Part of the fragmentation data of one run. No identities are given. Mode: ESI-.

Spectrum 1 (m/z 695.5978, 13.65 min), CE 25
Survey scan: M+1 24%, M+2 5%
173.9635 = 8406 | 426.3846 = 10000 | 455.8510 = 9112

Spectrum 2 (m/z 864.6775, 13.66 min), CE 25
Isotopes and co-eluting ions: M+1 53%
81.0979 = 1869 | 89.0237 = 4158 | 101.0238 = 2981 | 113.0240 = 2888 | 119.0347 = 3572 | 124.0688 = 1602 | 303.2335 = 2988 | 634.6216 = 2174 | 796.6641 = 2395 | 818.6446 = 4019 | 828.6957 = 3381 | 864.6832 = 10000

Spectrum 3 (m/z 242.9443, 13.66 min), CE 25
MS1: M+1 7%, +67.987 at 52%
146.9608 = 2585 | 174.9559 = 10000

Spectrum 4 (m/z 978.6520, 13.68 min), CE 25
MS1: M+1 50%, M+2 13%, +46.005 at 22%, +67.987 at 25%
112.9849 = 10000 | 180.9731 = 1326 | 217.8112 = 341 | 234.8888 = 299 | 254.7961 = 281 | 281.2489 = 292 | 501.1403 = 308 | 527.5514 = 347 | 818.6467 = 424

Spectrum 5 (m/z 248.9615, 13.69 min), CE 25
112.9849 = 10000 | 180.9117 = 366 | 180.9751 = 244

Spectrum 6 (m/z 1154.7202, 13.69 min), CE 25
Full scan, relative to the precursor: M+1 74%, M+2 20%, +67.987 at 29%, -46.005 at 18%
85.0500 = 261 | 89.0233 = 473 | 101.0235 = 498 | 112.9850 = 10000 | 161.0449 = 244 | 167.9647 = 286 | 174.9553 = 459 | 180.9731 = 1057 | 228.9058 = 251 | 242.9446 = 259 | 413.8500 = 311 | 972.7422 = 1219

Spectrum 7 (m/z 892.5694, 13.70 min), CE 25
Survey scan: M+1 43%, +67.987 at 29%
186.1335 = 896 | 204.1197 = 956 | 281.2488 = 10000 | 309.2818 = 3833 | 329.2505 = 9287 | 337.3136 = 3816 | 497.4388 = 916 | 566.9135 = 980 | 756.5956 = 9131 | 824.5972 = 1974 | 832.6699 = 2766

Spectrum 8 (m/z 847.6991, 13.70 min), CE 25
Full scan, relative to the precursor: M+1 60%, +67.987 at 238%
78.9581 = 681 | 168.0428 = 1896 | 253.2177 = 333 | 281.2494 = 1185 | 282.2534 = 547 | 787.6704 = 10000

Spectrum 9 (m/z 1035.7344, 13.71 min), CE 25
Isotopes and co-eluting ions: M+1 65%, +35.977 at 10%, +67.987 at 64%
85.0753 = 5005 | 88.5634 = 4399 | 141.4931 = 5083 | 144.6282 = 4604 | 182.4428 = 5601 | 190.3929 = 4956 | 310.3875 = 5381 | 999.7601 = 10000

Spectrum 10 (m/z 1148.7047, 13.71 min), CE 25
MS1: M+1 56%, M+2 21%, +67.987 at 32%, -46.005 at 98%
89.0449 = 1721 | 146.9610 = 4761 | 174.9563 = 10000 | 356.9222 = 1519 | 679.2733 = 1918 | 830.6103 = 2434 | 1010.6849 = 3035 | 1056.6931 = 4343

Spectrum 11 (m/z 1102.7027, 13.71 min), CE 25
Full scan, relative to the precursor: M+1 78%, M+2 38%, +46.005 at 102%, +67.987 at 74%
86.9530 = 1135 | 89.9252 = 1174 | 102.9562 = 2118 | 109.0386 = 1376 | 126.9058 = 1371 | 128.0349 = 2610 | 128.9593 = 5991 | 212.0564 = 1350 | 259.0149 = 3511 | 301.0251 = 1168 | 441.2868 = 1130 | 727.5020 = 1410 | 830.6212 = 5205 | 848.6389 = 1432 | 972.7392 = 4382 | 1010.6914 = 10000 | 1056.6902 = 7661

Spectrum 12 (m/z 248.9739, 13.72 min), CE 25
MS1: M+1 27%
112.9849 = 2089 | 117.8589 = 53 | 180.9110 = 73 | 248.9740 = 10000

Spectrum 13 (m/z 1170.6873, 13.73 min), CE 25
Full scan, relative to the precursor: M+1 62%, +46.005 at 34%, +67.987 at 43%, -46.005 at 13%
109.9636 = 1820 | 112.9847 = 7798 | 259.0164 = 1860 | 546.4983 = 1715 | 830.6210 = 2201 | 1010.6911 = 10000 | 1056.6875 = 4055 | 1078.6735 = 5850 | 1150.1624 = 1979

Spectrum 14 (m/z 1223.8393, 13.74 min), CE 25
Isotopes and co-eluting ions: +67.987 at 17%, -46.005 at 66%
89.0234 = 1384 | 112.9849 = 10000 | 216.2501 = 1901 | 225.1987 = 1401 | 248.8674 = 1205 | 334.0289 = 1606 | 391.1767 = 1193 | 723.5185 = 1465 | 1177.8341 = 4343

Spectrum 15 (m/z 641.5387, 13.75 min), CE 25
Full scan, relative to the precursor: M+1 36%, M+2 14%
99.7782 = 9482 | 100.3212 = 9287 | 104.0334 = 9727 | 153.4538 = 10000 | 229.0220 = 9829

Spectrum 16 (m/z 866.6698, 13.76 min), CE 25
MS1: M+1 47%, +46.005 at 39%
189.1858 = 493 | 259.2453 = 626 | 303.2340 = 10000 | 630.8859 = 527 | 806.6542 = 2128 | 812.6971 = 495

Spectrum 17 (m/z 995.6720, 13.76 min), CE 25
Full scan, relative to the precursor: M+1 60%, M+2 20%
112.9613 = 345 | 112.9849 = 10000 | 113.0229 = 262 | 140.9463 = 299 | 141.0156 = 331 | 164.0348 = 278 | 180.9732 = 1064 | 243.0496 = 1226 | 244.0515 = 467 | 799.6741 = 1110 | 815.6562 = 451

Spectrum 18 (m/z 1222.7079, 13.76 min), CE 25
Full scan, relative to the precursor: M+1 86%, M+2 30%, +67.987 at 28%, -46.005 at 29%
112.9848 = 10000 | 203.9753 = 2096 | 273.8304 = 1915 | 344.3519 = 1709 | 558.1367 = 1969 | 661.7451 = 2081 | 983.8436 = 2720

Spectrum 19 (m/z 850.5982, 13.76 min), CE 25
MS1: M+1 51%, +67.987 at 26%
78.9579 = 493 | 129.9438 = 371 | 131.9820 = 359 | 132.8669 = 315 | 168.0428 = 1103 | 168.0701 = 380 | 170.0873 = 352 | 281.2457 = 432 | 305.2508 = 1110 | 305.8368 = 361 | 335.2518 = 593 | 335.2969 = 10000 | 337.3131 = 677 | 345.1877 = 446 | 363.3286 = 442 | 464.3143 = 989 | 573.2627 = 402 | 782.6096 = 4150 | 790.6795 = 1014 | 800.6759 = 7847

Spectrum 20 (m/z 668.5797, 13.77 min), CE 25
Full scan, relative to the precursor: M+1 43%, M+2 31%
390.2389 = 9424 | 542.3033 = 9161 | 630.2384 = 10000

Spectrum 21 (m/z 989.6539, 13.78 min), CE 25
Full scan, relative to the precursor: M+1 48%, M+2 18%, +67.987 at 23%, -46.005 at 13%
118.9657 = 279 | 146.9608 = 2588 | 174.9559 = 10000

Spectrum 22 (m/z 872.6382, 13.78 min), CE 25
78.9583 = 2737 | 112.9851 = 876 | 152.9948 = 4155 | 279.2347 = 8506 | 281.2495 = 5005 | 301.9542 = 1171 | 307.2659 = 2698 | 335.2958 = 5332 | 337.3129 = 1049 | 363.3303 = 938 | 367.3596 = 8384 | 417.2451 = 1656 | 503.3534 = 4636 | 521.3654 = 1857 | 607.1714 = 742 | 677.7834 = 750 | 785.6128 = 5308 | 812.6609 = 10000 | 872.6415 = 1193

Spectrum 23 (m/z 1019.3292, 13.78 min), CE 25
83.0130 = 290 | 85.0287 = 555 | 87.0080 = 454 | 89.0236 = 5991 | 90.0269 = 276 | 95.0132 = 345 | 97.0288 = 361 | 101.0236 = 4219 | 102.0273 = 347 | 113.0237 = 2898 | 114.0273 = 235 | 119.0343 = 2617 | 120.0381 = 217 | 125.0237 = 321 | 131.0347 = 649 | 143.0345 = 1360 | 149.0452 = 317 | 161.0451 = 2007 | 179.0561 = 2839 | 180.0591 = 232 | 221.0666 = 346 | 301.9443 = 319 | 367.3601 = 312 | 368.3616 = 253 | 392.3907 = 219 | 648.6335 = 731 | 649.6392 = 1853 | 793.6796 = 1031 | 810.6877 = 435 | 811.6914 = 1472 | 972.7394 = 1306 | 973.7427 = 10000

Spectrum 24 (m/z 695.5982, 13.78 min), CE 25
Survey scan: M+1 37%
77.5321 = 7051 | 98.5019 = 8125 | 103.4679 = 8926 | 106.4271 = 8325 | 107.1585 = 7822 | 112.9300 = 7217 | 115.8181 = 7119 | 119.8460 = 7642 | 161.2205 = 7212 | 690.6708 = 10000

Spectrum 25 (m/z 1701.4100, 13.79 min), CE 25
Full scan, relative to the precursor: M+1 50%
78.9580 = 2057 | 85.8916 = 407 | 86.6348 = 474 | 100.3839 = 471 | 102.8058 = 505 | 123.1174 = 472 | 127.8950 = 414 | 139.4350 = 420 | 168.0427 = 2308 | 214.1896 = 454 | 242.0742 = 479 | 443.8592 = 539 | 444.3342 = 499 | 444.4161 = 647 | 482.0519 = 564 | 799.6749 = 10000 | 800.5196 = 357 | 800.6741 = 8828 | 825.5302 = 799 | 825.6901 = 8794 | 826.6917 = 9336 | 1148.1594 = 503 | 1397.2572 = 542

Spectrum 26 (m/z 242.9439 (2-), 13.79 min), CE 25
78.2367 = 271 | 79.6733 = 281 | 95.6207 = 260 | 137.1823 = 296 | 146.9604 = 1770 | 174.9558 = 10000 | 360.0474 = 299 | 371.9236 = 328

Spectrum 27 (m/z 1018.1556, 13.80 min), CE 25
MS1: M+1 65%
85.0287 = 356 | 87.0079 = 326 | 89.0236 = 4365 | 97.0288 = 274 | 101.0237 = 3828 | 113.0237 = 2458 | 119.0343 = 2002 | 131.0345 = 436 | 143.0345 = 1300 | 149.0453 = 271 | 161.0453 = 1648 | 179.0560 = 2666 | 221.0672 = 321 | 367.3597 = 551 | 392.3921 = 250 | 648.6324 = 1964 | 792.6753 = 965 | 810.6866 = 1482 | 972.7396 = 10000

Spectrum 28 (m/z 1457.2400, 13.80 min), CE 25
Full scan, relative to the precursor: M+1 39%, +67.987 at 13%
305.3148 = 1759 | 393.1369 = 1791 | 539.9734 = 1569 | 799.6746 = 6187 | 800.6782 = 10000 | 878.0881 = 1877 | 1213.2240 = 1709

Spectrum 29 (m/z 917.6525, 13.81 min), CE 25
102.9561 = 10000 | 254.2208 = 1154 | 281.2501 = 4834 | 282.2536 = 6797 | 283.2561 = 2800 | 297.0784 = 1015 | 365.3398 = 1169 | 366.3461 = 3081 | 367.3537 = 1558 | 686.7892 = 1031 | 760.8543 = 1067 | 799.6774 = 2081 | 857.6654 = 5361

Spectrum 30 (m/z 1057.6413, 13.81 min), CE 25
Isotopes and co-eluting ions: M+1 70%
77.9972 = 418 | 81.0607 = 555 | 88.0597 = 581 | 91.0325 = 515 | 115.9210 = 488 | 146.9611 = 1081 | 174.9559 = 10000 | 183.0748 = 518 | 242.9452 = 1198 | 279.1294 = 478 | 389.8344 = 513 | 494.9464 = 480 | 981.7157 = 558

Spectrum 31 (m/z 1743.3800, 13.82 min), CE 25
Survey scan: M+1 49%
78.9583 = 238 | 112.9849 = 10000 | 799.6731 = 2124 | 800.6762 = 1892

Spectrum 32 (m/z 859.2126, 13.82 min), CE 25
78.9581 = 518 | 168.0428 = 1744 | 799.6731 = 10000

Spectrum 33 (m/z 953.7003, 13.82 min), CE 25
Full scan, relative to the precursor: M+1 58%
112.9848 = 10000 | 152.1403 = 595 | 170.0783 = 778 | 365.1907 = 675 | 605.6693 = 623 | 759.6644 = 635 | 825.7039 = 815 | 947.2195 = 652

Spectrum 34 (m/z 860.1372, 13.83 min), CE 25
78.9582 = 1273 | 168.0428 = 3484 | 799.6730 = 10000 | 800.6762 = 5737

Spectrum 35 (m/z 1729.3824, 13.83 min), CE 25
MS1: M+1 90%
78.9582 = 362 | 79.2729 = 218 | 89.8393 = 213 | 91.5629 = 203 | 115.6513 = 218 | 151.4194 = 216 | 168.0426 = 700 | 281.2498 = 1009 | 301.9498 = 443 | 365.3442 = 284 | 405.2571 = 212 | 581.9708 = 232 | 799.6726 = 10000 | 800.6724 = 464 | 808.6480 = 242 | 854.6628 = 672 | 1173.9764 = 231

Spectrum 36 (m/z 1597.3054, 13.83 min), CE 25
82.6810 = 249 | 85.8489 = 211 | 115.9290 = 270 | 175.0202 = 340 | 199.6854 = 268 | 221.7478 = 267 | 242.0519 = 255 | 301.8838 = 293 | 301.9012 = 406 | 301.9729 = 252 | 311.7615 = 224 | 335.2972 = 10000 | 464.3178 = 763 | 777.5659 = 255 | 782.6099 = 4377

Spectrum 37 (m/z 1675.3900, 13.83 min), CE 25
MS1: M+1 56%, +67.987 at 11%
78.9582 = 905 | 168.0428 = 1232 | 799.6732 = 10000 | 800.6763 = 9561 | 801.6760 = 252

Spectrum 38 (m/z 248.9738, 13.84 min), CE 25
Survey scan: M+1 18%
248.9739 = 10000

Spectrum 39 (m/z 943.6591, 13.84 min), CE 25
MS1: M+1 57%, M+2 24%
98.1160 = 682 | 128.9592 = 2866 | 129.0544 = 925 | 168.0432 = 798 | 265.2612 = 623 | 552.9609 = 628 | 644.6015 = 674 | 799.6731 = 10000

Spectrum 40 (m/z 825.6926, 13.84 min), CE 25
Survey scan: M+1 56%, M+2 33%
78.9582 = 1592 | 168.0429 = 3835 | 281.2476 = 90 | 301.9490 = 124 | 305.2487 = 90 | 322.0066 = 83 | 825.6889 = 10000

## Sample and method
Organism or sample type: Homo sapiens
Acquired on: ABI Sciex 6600 TripleTOF
Preparation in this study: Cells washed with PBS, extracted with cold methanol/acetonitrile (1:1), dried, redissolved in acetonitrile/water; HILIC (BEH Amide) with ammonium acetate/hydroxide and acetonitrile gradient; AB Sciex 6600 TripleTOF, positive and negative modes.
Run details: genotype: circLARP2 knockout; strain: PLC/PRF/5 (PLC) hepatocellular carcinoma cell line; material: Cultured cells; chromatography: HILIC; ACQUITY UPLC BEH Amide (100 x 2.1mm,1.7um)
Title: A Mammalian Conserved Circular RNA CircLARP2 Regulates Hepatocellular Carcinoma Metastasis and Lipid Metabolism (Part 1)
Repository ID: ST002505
